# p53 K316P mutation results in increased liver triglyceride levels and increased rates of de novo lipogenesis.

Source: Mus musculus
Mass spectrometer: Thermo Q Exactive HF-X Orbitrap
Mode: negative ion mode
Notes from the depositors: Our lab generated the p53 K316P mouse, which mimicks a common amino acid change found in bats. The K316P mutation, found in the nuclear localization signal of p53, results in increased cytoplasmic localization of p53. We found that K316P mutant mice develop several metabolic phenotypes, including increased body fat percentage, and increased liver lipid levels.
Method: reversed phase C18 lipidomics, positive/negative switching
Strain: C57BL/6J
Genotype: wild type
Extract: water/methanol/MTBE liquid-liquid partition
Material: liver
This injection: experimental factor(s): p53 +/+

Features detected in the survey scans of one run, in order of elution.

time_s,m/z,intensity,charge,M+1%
241,500.042,7.2e4,-,-
241,447.026,6.4e4,-,-
243,331.001,1.2e5,-,-
243,1185.834,9.6e4,-,-
243,327.007,9.1e4,-,-
243,278.987,9.1e4,-,-
243,292.984,7.5e4,-,-
243,318.982,6.9e4,-,-
244,554.347,6.8e5,1,29
244,494.326,6.1e5,1,27
244,862.596,2.9e5,-,-
244,531.027,1.3e5,-,-
244,413.004,1.1e5,-,-
244,432.992,8.4e4,-,-
244,326.989,8.4e4,-,-
244,323.013,7.8e4,-,-
245,268.985,8.8e4,-,-
245,248.996,7.8e4,-,-
245,469.029,6.3e4,-,-
246,436.284,1.9e5,-,-
246,1765.952,1.2e5,-,-
246,406.995,9.8e4,-,-
246,377.004,8.5e4,-,-
246,485.005,8.5e4,-,-
246,509.004,7.1e4,-,-
246,372.991,5.6e4,-,-
248,267.144,1.2e5,-,-
248,376.986,9.7e4,-,-
248,421.011,9.2e4,-,-
248,284.020,8.6e4,-,-
248,451.020,8.2e4,-,-
248,315.007,7.9e4,-,-
248,360.991,7.4e4,-,-
248,351.007,7.0e4,-,-
249,302.220,1.9e5,-,-
249,347.013,1.1e5,-,-
249,1228.830,9.4e4,-,-
249,260.021,8.7e4,-,-
250,863.510,2.5e5,1,39
250,501.017,7.9e4,-,-
